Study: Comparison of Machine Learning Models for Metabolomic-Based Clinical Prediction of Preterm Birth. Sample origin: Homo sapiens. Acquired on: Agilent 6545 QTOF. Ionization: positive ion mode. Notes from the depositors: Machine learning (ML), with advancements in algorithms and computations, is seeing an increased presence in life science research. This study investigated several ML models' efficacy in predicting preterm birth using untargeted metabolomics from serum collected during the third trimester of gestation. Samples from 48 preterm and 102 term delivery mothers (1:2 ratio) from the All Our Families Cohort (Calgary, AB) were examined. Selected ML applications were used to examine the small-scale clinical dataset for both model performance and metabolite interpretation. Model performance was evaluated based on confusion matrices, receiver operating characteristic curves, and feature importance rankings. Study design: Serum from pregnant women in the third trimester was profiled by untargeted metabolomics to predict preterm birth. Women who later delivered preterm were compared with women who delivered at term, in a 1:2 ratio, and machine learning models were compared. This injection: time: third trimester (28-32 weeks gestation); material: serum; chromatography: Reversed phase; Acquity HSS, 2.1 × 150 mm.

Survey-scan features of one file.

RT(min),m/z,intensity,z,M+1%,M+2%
8.71,517.275,1.6e3,1,34,-
8.71,445.201,1.1e3,-,-,-
8.74,400.769,1.0e3,-,-,-
8.74,425.762,9.6e2,-,-,-
8.74,363.176,5.2e3,1,19,-
8.74,265.140,1.7e3,-,-,-
8.75,403.748,1.0e3,-,-,-
8.75,527.328,1.7e3,2,51,-
8.75,235.166,1.6e3,-,-,-
8.77,309.159,6.6e3,1,18,-
8.77,403.247,2.8e3,-,-,-
8.77,379.171,2.4e3,1,19,-
8.77,279.155,2.7e3,-,-,-
8.78,452.187,8.5e2,-,-,-
8.79,739.479,1.5e3,-,-,-
8.80,329.228,4.8e3,1,14,-
8.80,412.319,3.3e3,1,29,-
8.80,505.315,1.4e3,2,49,-
8.80,96.960,1.2e3,-,-,-
8.80,224.603,9.5e2,-,-,-
8.81,468.306,4.2e3,1,21,-
8.81,381.234,2.4e3,2,43,-
8.81,621.416,1.4e3,-,-,-
8.81,398.240,1.3e3,-,-,-
8.81,253.631,1.0e3,2,33,-
8.81,323.180,1.0e3,-,-,-
8.81,351.214,9.7e2,1,34,-
8.81,386.252,1.6e3,-,-,-
8.81,490.289,1.5e3,-,-,-
8.81,407.182,1.1e3,-,-,-
8.82,483.302,1.1e3,-,-,-
8.83,235.109,9.9e2,-,-,-
8.83,453.244,4.9e3,1,19,-
8.83,163.585,2.9e3,2,15,-
8.83,431.261,1.5e3,-,-,-
8.83,269.171,1.2e3,-,-,-
8.84,331.141,1.2e3,-,-,-
8.85,777.392,1.4e3,1,43,-
8.85,335.145,1.3e3,-,-,-
8.85,233.586,1.9e3,2,23,-
8.85,172.169,1.1e3,-,-,-
8.85,404.218,1.1e3,1,43,-
8.85,823.376,9.0e2,1,41,-
8.86,160.562,1.7e3,2,16,-
8.86,254.100,1.2e3,2,27,-
8.86,690.497,9.2e2,-,-,-
8.86,695.453,3.5e3,-,-,-
8.86,181.075,1.2e3,-,-,-
8.86,299.220,1.0e3,-,-,-
8.87,298.176,1.0e3,-,-,-
8.88,564.346,9.1e2,-,-,-
8.88,652.430,1.5e3,1,26,-
8.88,696.456,1.1e3,-,-,-
8.90,651.427,5.9e3,-,-,-
8.90,646.471,1.3e3,-,-,-
8.90,347.181,1.1e3,-,-,-
8.90,666.414,8.9e2,-,-,-
8.90,461.288,8.6e2,2,54,-
8.91,319.187,1.2e3,-,-,-
8.92,369.225,3.1e3,1,21,14
8.92,335.181,2.2e3,-,-,-
8.92,363.212,2.0e3,1,18,-
8.92,251.198,1.2e3,-,-,-
8.92,294.205,1.2e3,-,-,-
8.93,267.156,1.9e3,-,-,-
8.93,483.255,1.8e3,1,28,-
8.93,247.166,1.8e3,1,18,-
8.93,359.219,1.7e3,-,-,-
8.93,285.106,2.9e3,1,11,-
8.93,345.202,2.1e3,-,-,-
8.93,608.404,1.8e3,1,30,-
8.93,501.175,1.0e3,-,-,-
8.94,411.203,5.1e3,1,21,-
8.94,289.137,3.3e3,1,19,-
8.94,324.149,2.6e3,-,-,-
8.94,569.327,2.4e3,1,31,-
8.94,271.086,2.1e3,-,-,-
8.94,203.102,1.2e3,-,-,-
8.94,365.191,1.1e3,-,-,-
8.94,519.252,1.1e3,-,-,-
8.95,226.951,2.3e3,-,-,-
8.95,238.110,2.2e3,-,-,-
8.95,297.109,1.9e3,-,-,-
8.95,197.084,1.5e3,-,-,-
8.95,90.976,1.4e3,-,-,-
8.95,353.132,9.6e2,-,-,-
8.95,539.855,8.6e2,-,-,-
8.95,285.147,8.5e2,-,-,-
8.95,299.080,2.7e3,-,-,-
8.95,331.150,2.6e3,1,20,-
8.95,602.445,1.8e3,1,29,-
8.95,244.128,1.5e3,-,-,-
8.95,644.401,9.6e2,-,-,-
8.96,241.177,4.1e3,1,14,-
8.96,447.195,2.5e3,1,22,-
8.96,353.192,2.3e3,1,22,-
8.96,327.192,2.1e3,1,29,-
8.96,357.202,1.1e3,-,-,-
8.96,492.313,9.9e2,1,29,-
8.96,278.208,3.3e3,-,-,-
8.96,465.208,1.1e3,-,-,-
8.97,297.145,5.2e3,1,12,-
8.97,420.258,3.4e3,1,23,-
8.97,319.150,1.5e3,-,-,-
8.97,517.843,1.0e3,-,-,-
8.97,540.304,1.3e3,1,27,-
8.98,209.189,1.4e3,-,-,-
8.98,520.320,1.7e3,2,52,-
8.99,518.324,2.3e3,-,-,-
8.99,107.085,9.7e2,-,-,-
9.00,281.137,2.1e3,-,-,-
9.00,135.080,1.9e3,-,-,-
9.00,91.054,1.6e3,-,-,-
9.00,622.388,1.1e3,2,75,-
9.00,458.252,9.5e2,1,38,-
9.00,846.440,6.2e3,1,44,10
9.00,564.378,2.1e3,-,-,-
9.00,867.369,2.0e3,1,55,-
9.01,119.085,6.5e3,1,10,-
9.01,227.082,4.3e3,2,25,-
9.01,498.307,2.5e3,-,-,-
9.01,234.148,1.8e3,-,-,-
9.01,247.596,1.6e3,2,34,-
9.01,104.107,8.8e2,-,-,-
9.01,469.239,1.1e3,-,-,-
9.02,115.963,1.0e3,-,-,-
9.02,295.188,1.3e3,-,-,-
9.02,285.203,1.2e3,-,-,-
9.02,600.375,1.1e3,2,65,-
9.03,558.419,2.1e3,-,-,-
9.03,498.809,1.2e3,-,-,-
9.04,569.327,2.9e3,1,30,10
9.04,393.221,2.8e3,1,20,-
9.04,369.226,4.1e3,1,20,8
9.04,186.185,1.9e3,-,-,-
9.04,542.330,1.6e3,-,-,-
9.05,495.829,1.3e3,2,56,-
9.05,224.603,1.1e3,-,-,-
9.05,310.234,1.1e3,-,-,-
9.06,379.171,1.4e3,-,-,-
9.06,287.160,1.4e3,-,-,-
9.06,212.200,1.6e3,-,-,-
9.06,239.162,1.6e3,-,-,-
9.07,331.150,1.2e3,-,-,-
9.07,578.361,9.9e2,1,30,-
9.07,473.816,1.6e3,2,57,-
9.08,476.293,3.4e3,-,-,-
9.08,247.166,2.1e3,1,15,-
9.08,359.218,1.9e3,-,-,-
9.08,224.142,1.1e3,-,-,-
9.09,121.088,1.3e3,-,-,-
9.09,122.096,1.9e3,-,-,-
9.10,279.192,2.0e3,-,-,-
9.10,454.783,1.7e3,-,-,-
9.10,476.796,1.4e3,-,-,-
9.12,454.281,3.9e3,-,-,-
9.12,274.179,2.2e3,1,22,-
9.12,409.182,9.9e2,-,-,-
9.12,451.803,2.2e3,2,52,-
9.12,335.182,1.5e3,-,-,-
9.13,514.393,2.1e3,-,-,-
9.13,307.223,2.5e3,1,18,-
9.13,335.218,1.2e3,1,26,-
9.14,494.322,4.2e3,1,26,-
9.14,497.270,2.5e3,1,27,-
9.14,556.349,9.0e2,-,-,-
9.15,516.304,1.7e3,1,26,-
9.15,266.639,1.3e3,2,30,-
9.16,278.638,5.3e3,2,19,-
9.16,432.268,4.5e3,2,47,-
9.17,429.790,2.4e3,2,50,-
9.18,335.160,4.1e3,1,20,20
9.18,425.213,3.8e3,1,20,-
9.18,279.154,1.1e3,-,-,-
9.19,615.380,9.8e2,1,32,-
9.19,534.335,9.4e2,-,-,-
9.19,564.304,4.9e3,1,25,6
9.19,290.638,3.3e3,2,33,-
9.19,425.248,1.6e3,1,24,-
9.19,841.547,8.9e2,1,44,-
9.20,495.189,2.4e3,1,23,-
9.21,797.521,1.9e3,-,-,-
9.21,235.167,1.0e3,-,-,-
9.22,242.116,4.9e3,2,22,-
9.22,470.367,1.7e3,1,28,-
9.22,512.216,1.6e3,1,22,-
9.22,489.241,1.5e3,1,27,-
9.22,483.225,1.7e3,1,25,-
9.22,365.171,1.2e3,-,-,-
9.23,427.267,2.9e3,1,23,-
9.23,462.304,2.4e3,1,26,-
9.23,315.192,8.4e2,-,-,-
9.23,293.208,1.0e3,-,-,-
9.23,319.187,9.5e2,-,-,-
9.23,257.174,8.8e2,-,-,-
9.24,410.255,4.7e3,2,43,-
9.24,407.777,2.1e3,2,49,-
9.24,118.122,1.1e3,-,-,-
9.24,91.007,1.1e3,-,-,-
9.25,251.161,8.4e2,-,-,-
9.26,511.286,3.9e3,1,24,-
9.26,306.263,3.5e3,1,15,-
9.26,311.217,2.3e3,1,15,-
9.26,452.275,9.2e2,-,-,-
9.27,124.964,1.2e3,-,-,-
9.27,325.175,9.9e2,-,-,-
9.27,593.366,1.7e3,2,55,-
9.28,227.200,4.3e3,1,16,-
9.28,571.856,1.3e3,-,-,-
9.28,265.177,1.1e3,-,-,-
9.28,434.273,9.1e2,-,-,-
9.28,186.185,1.5e3,-,-,-
9.28,748.539,1.2e3,-,-,-
9.29,388.242,4.5e3,2,39,-
9.29,753.495,3.7e3,1,32,11
9.29,310.200,2.9e3,-,-,-
9.29,385.764,9.9e2,2,43,-
9.29,590.889,9.1e2,-,-,-
9.29,571.354,2.4e3,1,22,-
9.29,568.876,1.3e3,-,-,-
9.29,317.170,1.0e3,-,-,-
9.30,279.098,1.7e3,-,-,-
9.30,381.259,1.2e3,1,32,-
9.30,295.189,3.3e3,1,15,-
9.30,305.207,1.9e3,1,19,-
9.30,313.200,1.4e3,-,-,-
9.30,351.155,1.4e3,-,-,-
9.31,70.991,1.9e3,-,-,-
9.31,330.226,1.8e3,-,-,-
9.31,358.257,9.7e2,-,-,-
9.31,314.340,9.1e2,-,-,-
9.32,123.091,1.8e3,-,-,-
9.33,274.624,8.6e2,2,41,-
9.33,482.322,1.1e3,1,35,-
9.33,104.106,1.1e3,-,-,-
9.34,423.233,2.5e3,1,21,-
9.34,710.472,2.3e3,-,-,-
9.34,431.296,5.8e3,1,22,-
9.34,275.625,1.0e3,-,-,-
9.35,679.458,1.2e3,-,-,-
9.36,387.270,2.0e3,1,26,-
9.37,547.365,1.1e3,2,39,-
9.38,326.196,3.9e3,-,-,-
9.38,549.341,3.3e3,2,53,-
9.38,365.171,1.1e3,-,-,-
9.38,366.229,1.4e3,-,-,-
9.39,511.286,4.3e3,1,20,-
9.39,91.504,3.2e3,-,-,-
9.39,546.863,1.8e3,-,-,-
9.39,453.166,1.5e3,1,28,-
9.39,336.164,8.6e2,-,-,-
9.39,527.328,4.2e3,2,53,-
9.39,415.210,3.5e3,1,22,-
9.39,704.513,1.7e3,-,-,-
9.39,354.228,1.0e3,1,38,-
9.40,524.850,2.6e3,1,19,-
9.40,353.228,2.4e3,-,-,-
9.40,69.994,4.2e3,-,-,-
9.41,329.207,3.7e3,1,19,-
9.42,439.263,1.6e3,1,21,-
9.43,439.228,6.4e3,1,20,-
9.43,483.254,1.1e3,1,28,-
9.43,291.155,1.7e3,1,18,-
9.43,525.352,1.5e3,-,-,-
9.43,298.200,9.2e2,-,-,-
9.44,309.205,1.4e3,-,-,-
9.44,347.181,9.0e2,-,-,-
9.45,184.985,1.2e3,-,-,-
9.46,502.837,3.2e3,2,53,-
9.46,98.961,1.8e3,-,-,-
9.46,281.172,1.2e3,-,-,-
9.46,337.161,9.5e2,-,-,-
9.46,505.314,5.8e3,2,46,-
9.46,478.291,3.3e3,1,24,12
9.46,485.145,2.7e3,1,20,-
9.46,367.207,2.4e3,1,18,-
9.46,660.487,2.1e3,-,-,-
9.46,258.623,1.2e3,-,-,-
9.46,500.272,1.1e3,-,-,-
9.47,513.244,1.5e3,1,25,-
9.47,124.087,9.6e2,-,-,-
9.48,325.176,1.1e3,-,-,-
9.49,480.824,3.5e3,-,-,-
9.49,333.166,9.0e2,-,-,-
9.49,337.103,2.6e3,1,24,-
9.49,472.311,9.2e2,1,50,-
9.50,483.303,6.1e3,-,-,-
9.50,666.414,9.0e2,2,66,-
9.51,481.326,1.7e3,-,-,-
9.51,319.225,1.4e3,-,-,-
9.51,526.292,9.5e2,1,29,-
9.51,317.171,2.3e3,1,20,-
9.51,502.291,2.2e3,1,29,-
9.52,483.804,2.9e3,-,-,-
9.52,288.632,2.4e3,-,-,-
9.52,368.114,2.2e3,1,18,70
9.52,346.132,2.0e3,1,25,73
9.52,287.129,1.4e3,-,-,-
9.52,956.523,8.5e2,1,44,-
9.53,539.312,2.3e3,2,57,-
9.53,627.297,2.2e3,1,28,-
9.53,878.549,2.1e3,1,44,-
9.53,887.446,1.6e3,1,50,67
9.53,279.156,5.3e3,-,-,-
9.53,610.307,3.5e3,1,23,-
9.53,360.221,1.4e3,-,-,-
9.53,604.290,1.4e3,1,30,-
9.54,287.632,1.9e3,2,26,-
9.54,289.135,1.1e3,-,-,-
9.54,616.461,2.4e3,-,-,-
9.54,260.638,2.0e3,2,28,-
9.54,104.106,1.2e3,-,-,-
9.54,289.630,1.1e3,2,52,-
9.55,622.418,2.8e3,-,-,-
9.55,484.306,9.6e2,-,-,-
9.55,590.320,2.6e3,1,31,-
9.56,644.401,1.2e3,2,71,-
9.56,641.923,9.7e2,-,-,-
9.56,568.336,4.4e3,1,23,-
9.56,209.153,1.4e3,-,-,-
9.56,200.200,1.1e3,-,-,-
9.57,291.646,5.8e3,2,28,-
9.57,140.068,3.7e3,-,-,-
9.57,357.277,1.8e3,1,21,-
9.57,450.297,1.2e3,-,-,-
9.59,459.312,2.1e3,-,-,-
9.59,373.197,2.7e3,1,21,-
9.60,619.910,1.4e3,2,69,-
9.60,458.811,4.1e3,1,14,-
9.60,462.292,1.0e3,2,31,-
9.61,622.388,2.0e3,1,28,-
9.61,168.578,2.4e3,2,21,-
9.62,347.181,1.5e3,1,21,-
9.62,189.090,1.1e3,-,-,-
9.62,341.126,1.0e3,-,-,-
9.62,428.285,8.8e2,-,-,-
9.62,257.174,1.1e3,-,-,-
9.63,439.777,3.0e3,-,-,-
9.63,481.275,2.7e3,1,26,-
9.63,622.890,1.2e3,2,45,-
9.64,258.623,4.3e3,-,-,-
9.64,485.309,2.6e3,-,-,-
9.64,547.284,1.9e3,-,-,-
9.64,503.322,1.2e3,-,-,-
9.64,313.096,1.0e3,-,-,-
9.64,600.375,2.7e3,2,62,-
9.64,548.275,2.1e3,1,25,-
9.64,271.136,1.5e3,2,38,-
9.64,311.125,8.6e2,-,-,-
9.65,335.217,1.7e3,1,18,-
9.65,282.623,1.6e3,2,35,-
9.65,367.207,1.2e3,1,23,-
9.65,425.213,4.3e3,1,17,-
9.65,436.798,3.5e3,2,47,-
9.65,448.288,2.3e3,1,33,-
9.65,572.435,2.2e3,-,-,-
9.65,259.126,1.5e3,-,-,-
9.66,270.623,2.5e3,-,-,-
9.66,597.897,1.7e3,2,78,-
9.66,576.386,1.2e3,2,39,-
9.66,293.150,2.2e3,1,22,13
9.66,578.864,1.7e3,2,48,-
9.67,524.273,4.6e3,-,-,-
9.67,334.197,1.9e3,-,-,-
9.67,627.297,2.1e3,-,-,-
9.67,530.288,1.2e3,2,64,-
9.67,972.577,1.1e3,1,49,-
9.68,558.292,2.1e3,-,-,-
9.68,899.588,9.4e2,-,-,-
9.69,303.646,2.0e3,2,34,-
9.69,483.246,1.3e3,-,-,-
9.69,835.979,9.8e2,2,71,-
9.69,604.290,2.7e3,1,29,-
9.69,287.129,2.7e3,-,-,-
9.69,855.563,2.3e3,1,45,-
9.69,619.255,1.0e3,1,38,-
9.70,548.298,4.6e3,2,54,-
9.70,547.297,3.0e3,2,47,-
9.70,289.631,2.7e3,2,34,-
9.70,546.794,2.4e3,-,-,-
9.70,550.301,2.2e3,2,50,-
9.70,807.964,1.6e3,2,96,-
9.70,281.643,1.2e3,-,-,-
9.70,806.460,9.5e2,2,129,-
9.70,287.632,4.2e3,2,24,-
9.71,289.134,2.2e3,-,-,-
9.71,271.658,1.2e3,-,-,-
9.71,832.969,1.1e3,2,86,-
9.71,294.206,1.3e3,-,-,-
9.72,563.813,1.5e3,-,-,-
9.72,810.977,4.1e3,2,78,-
9.72,559.296,2.1e3,2,36,-
9.72,560.297,2.0e3,1,47,52
9.72,819.963,1.0e3,2,70,-
9.72,564.307,9.8e2,1,36,-
9.72,607.399,9.2e2,1,32,-
9.73,813.986,5.0e3,2,87,-
9.73,822.977,1.3e3,2,97,-
9.74,563.311,2.6e3,-,-,-
9.74,825.986,2.1e3,2,89,-
